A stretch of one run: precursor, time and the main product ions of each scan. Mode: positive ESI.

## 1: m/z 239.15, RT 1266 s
Peak m/z | Relative
72.0379 | 22
90.8815 | 17
132.9690 | 11
151.0875 | 11
165.0084 | 8
181.9618 | 100
182.9634 | 10
192.9392 | 23
195.0668 | 36
196.9534 | 12
206.8411 | 99
208.9766 | 28
220.9296 | 76
222.7785 | 11

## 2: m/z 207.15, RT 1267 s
Peak m/z | Relative
71.8936 | 11
89.0137 | 29
119.0720 | 7
125.0058 | 5
129.0939 | 6
133.0360 | 64
136.0520 | 5
144.9819 | 35
150.9715 | 100
164.8378 | 16
170.9775 | 5
174.8501 | 44
178.9979 | 9
189.0505 | 35

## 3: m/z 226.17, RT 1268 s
Peak m/z | Relative
137.9562 | 3
141.9547 | 19
148.0315 | 3
156.1142 | 14
165.2062 | 3
170.0146 | 74
179.9084 | 5
180.8643 | 3
183.9128 | 100
189.9041 | 12
194.0551 | 13
197.9520 | 11
207.9268 | 20
211.2436 | 4

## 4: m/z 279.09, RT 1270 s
Peak m/z | Relative
148.8548 | 74
167.0795 | 2
185.7815 | 1
200.8738 | 57
203.9859 | 5
204.8295 | 100
211.1530 | 2
221.1251 | 2
223.0277 | 4
229.2486 | 1
232.9922 | 7
234.7852 | 1
246.9096 | 29
261.1603 | 4

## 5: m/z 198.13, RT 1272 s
Peak m/z | Relative
83.8850 | 9
110.0318 | 4
113.9733 | 37
124.0365 | 11
128.1239 | 10
138.0284 | 7
139.9583 | 3
142.0415 | 5
155.0274 | 4
155.8754 | 5
163.0230 | 13
165.8402 | 33
169.9885 | 21
180.0000 | 100

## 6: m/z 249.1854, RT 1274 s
Peak m/z | Relative
111.0334 | 2
151.1128 | 3
167.1233 | 3
173.1226 | 2
175.0730 | 2
187.0806 | 3
188.9835 | 9
192.9370 | 4
202.9682 | 11
204.9932 | 3
207.0576 | 3
213.1228 | 6
217.0027 | 11
230.9651 | 100

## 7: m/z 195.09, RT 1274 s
Peak m/z | Relative
89.0344 | 19
96.9077 | 8
107.1063 | 6
123.1314 | 6
134.8890 | 41
135.8731 | 6
136.9606 | 18
137.9612 | 68
148.8664 | 17
153.0501 | 7
164.8502 | 11
166.9174 | 13
176.9980 | 100
178.1139 | 4

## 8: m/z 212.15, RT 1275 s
Peak m/z | Relative
81.8935 | 6
99.0476 | 4
114.0312 | 5
118.9857 | 5
123.9575 | 4
126.0113 | 7
136.9529 | 4
153.0721 | 7
162.8760 | 17
169.8569 | 100
179.2132 | 3
183.9865 | 8
193.8682 | 54
195.0225 | 38

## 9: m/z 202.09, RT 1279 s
Peak m/z | Relative
98.0833 | 3
123.9867 | 23
131.8979 | 34
146.0136 | 100
157.0000 | 4
158.8333 | 3
159.9989 | 9
168.8020 | 6
169.8889 | 53
171.9673 | 5
174.1667 | 2
183.9704 | 50
185.0809 | 34
187.9167 | 3

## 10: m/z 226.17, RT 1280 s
Peak m/z | Relative
112.9164 | 4
140.0261 | 2
149.0394 | 2
166.2165 | 2
169.9901 | 100
178.1351 | 2
180.1033 | 8
180.8019 | 2
183.9653 | 75
194.1177 | 4
198.1990 | 2
208.0730 | 25
208.9981 | 4
209.9304 | 4

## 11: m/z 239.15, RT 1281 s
Peak m/z | Relative
77.9958 | 13
133.0400 | 16
161.0066 | 7
165.1127 | 4
166.0957 | 14
181.9971 | 100
191.0023 | 4
193.0385 | 4
195.1499 | 51
203.1194 | 6
207.0285 | 96
208.9118 | 45
221.0446 | 83
222.9676 | 18

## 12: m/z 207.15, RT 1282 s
Peak m/z | Relative
71.9002 | 21
88.9285 | 45
129.1243 | 21
132.8241 | 66
137.0194 | 16
145.0676 | 41
147.0750 | 6
148.9673 | 5
150.9102 | 100
164.9795 | 25
174.8247 | 59
179.0085 | 10
188.8982 | 55
192.8422 | 7

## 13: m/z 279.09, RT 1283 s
Peak m/z | Relative
148.8418 | 82
167.0037 | 2
195.2487 | 1
200.9171 | 90
204.1754 | 6
204.7680 | 100
209.1787 | 1
211.0045 | 2
215.1157 | 3
220.7600 | 2
222.8527 | 5
235.0797 | 2
246.9189 | 28
261.1123 | 9

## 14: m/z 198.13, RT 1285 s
Peak m/z | Relative
90.8854 | 7
106.8758 | 6
114.0527 | 23
125.1176 | 13
137.9297 | 12
139.0887 | 17
150.9962 | 13
153.1245 | 7
165.9865 | 48
170.0213 | 33
170.8578 | 6
178.7879 | 9
179.9696 | 100
180.9095 | 8

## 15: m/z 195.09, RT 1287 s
Peak m/z | Relative
80.9281 | 7
88.9500 | 27
95.0642 | 7
96.9397 | 15
125.0230 | 11
133.0565 | 17
136.9753 | 9
137.9649 | 84
149.0565 | 31
151.0984 | 11
152.9762 | 6
166.9175 | 18
176.2295 | 7
177.0185 | 100

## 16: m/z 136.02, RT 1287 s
Peak m/z | Relative
88.0816 | 100
101.9586 | 15
102.9754 | 31
108.0833 | 5

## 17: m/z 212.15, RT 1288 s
Peak m/z | Relative
83.0561 | 3
100.0833 | 2
111.9167 | 1
134.8333 | 1
138.8830 | 2
152.0759 | 5
163.0097 | 5
168.0376 | 3
170.0004 | 100
177.1364 | 3
180.0348 | 40
184.0000 | 2
194.0160 | 49
195.0397 | 23

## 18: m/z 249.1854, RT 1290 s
Peak m/z | Relative
109.0354 | 2
137.1603 | 2
163.0770 | 2
175.0899 | 4
181.8930 | 2
187.0292 | 5
189.1716 | 15
190.9540 | 4
193.0800 | 8
203.0715 | 6
207.0085 | 3
216.9057 | 20
231.0058 | 100
232.8737 | 3

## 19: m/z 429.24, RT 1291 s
Peak m/z | Relative
280.9656 | 8
282.8612 | 10
301.1202 | 17
309.1897 | 13
318.9100 | 20
340.8869 | 100
343.8708 | 10
352.8997 | 12
381.8670 | 8
383.0898 | 87
393.4480 | 9
397.3648 | 45
399.0743 | 10
411.2421 | 42

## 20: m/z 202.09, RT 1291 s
Peak m/z | Relative
67.0587 | 3
102.0029 | 9
123.0304 | 5
124.1215 | 17
142.0050 | 7
145.1092 | 3
145.8651 | 100
157.0118 | 8
159.9918 | 9
166.0422 | 4
169.8634 | 62
174.1153 | 16
184.0655 | 21
184.9789 | 17

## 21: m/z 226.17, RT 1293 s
Peak m/z | Relative
123.1342 | 3
142.0751 | 13
148.0800 | 3
155.9242 | 6
162.2083 | 3
170.0808 | 100
180.1385 | 7
181.0420 | 3
184.0995 | 68
193.9723 | 19
198.0854 | 4
207.9305 | 27
209.0317 | 8
210.9383 | 4

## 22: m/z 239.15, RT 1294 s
Peak m/z | Relative
78.0200 | 8
133.0555 | 6
151.0683 | 8
169.1476 | 5
179.1016 | 8
182.0275 | 100
193.0158 | 16
195.1255 | 43
203.1332 | 7
207.0568 | 63
208.9116 | 28
211.0344 | 12
220.9796 | 51
221.8279 | 5

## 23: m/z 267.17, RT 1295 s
Peak m/z | Relative
154.8766 | 20
182.1175 | 13
182.9564 | 7
185.2078 | 10
189.9848 | 10
208.0129 | 7
210.9908 | 35
220.9852 | 24
225.0115 | 20
231.1436 | 15
234.8518 | 35
249.0428 | 100
250.0616 | 6
250.8986 | 85

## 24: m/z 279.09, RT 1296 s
Peak m/z | Relative
148.8335 | 100
166.9525 | 2
186.0314 | 2
199.0875 | 2
201.0222 | 70
203.1411 | 2
206.0690 | 2
211.0081 | 5
220.9328 | 2
222.8520 | 7
233.0104 | 12
237.0113 | 2
246.9270 | 42
261.1302 | 9

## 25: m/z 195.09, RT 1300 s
Peak m/z | Relative
89.0127 | 17
96.9404 | 12
119.0331 | 14
121.0964 | 16
124.0797 | 6
130.8825 | 5
132.9695 | 36
135.0053 | 8
137.8891 | 70
148.9014 | 50
150.9509 | 11
153.1340 | 7
166.9270 | 16
176.9771 | 100

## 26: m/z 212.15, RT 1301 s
Peak m/z | Relative
94.0145 | 6
119.0011 | 10
125.8585 | 10
133.8892 | 13
152.0220 | 4
154.8655 | 4
161.9621 | 5
163.1054 | 17
166.0580 | 17
169.9731 | 100
179.9550 | 27
183.9072 | 10
194.0699 | 35
195.0282 | 17

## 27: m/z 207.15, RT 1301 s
Peak m/z | Relative
71.9088 | 18
88.8731 | 23
90.9367 | 8
129.1306 | 8
131.1141 | 7
132.8336 | 69
144.9916 | 41
147.0199 | 7
148.9689 | 13
150.1306 | 7
151.0513 | 100
164.9879 | 21
174.8793 | 68
189.0323 | 60

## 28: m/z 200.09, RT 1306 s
Peak m/z | Relative
72.9144 | 11
74.0264 | 5
85.9618 | 5
92.9005 | 13
112.0084 | 10
125.9452 | 13
127.0059 | 14
153.9110 | 10
154.8689 | 49
167.9006 | 58
169.9897 | 7
172.0954 | 100
181.9705 | 58
182.9912 | 7

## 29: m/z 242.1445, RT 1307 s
Peak m/z | Relative
74.0372 | 3
113.9412 | 3
131.0019 | 4
141.9636 | 8
157.9845 | 26
159.9656 | 3
172.0264 | 4
179.9110 | 6
185.9348 | 71
198.0954 | 19
200.0367 | 100
209.9384 | 26
223.9571 | 43
225.0273 | 15

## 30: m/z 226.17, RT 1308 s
Peak m/z | Relative
119.1192 | 2
126.1196 | 7
141.9424 | 13
159.0232 | 2
166.0353 | 7
169.9519 | 100
180.9573 | 6
184.0411 | 66
193.9400 | 10
195.8259 | 5
198.0174 | 10
208.0440 | 34
209.1927 | 9
211.0379 | 3

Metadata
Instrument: LTQ Orbitrap XL
Study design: Non-target screening of polar organic contaminants in Swiss wastewater effluent using high resolution MS/MS.
Preparation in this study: LC-HRMS/MS on LTQ Orbitrap XL, positive electrospray ionization mode.
Sample: material: wastewater effluent; method: positive mode, LTQ Orbitrap XL
Data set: Characterising Swiss Wastewater with HR-MS/MS 2014
Accession: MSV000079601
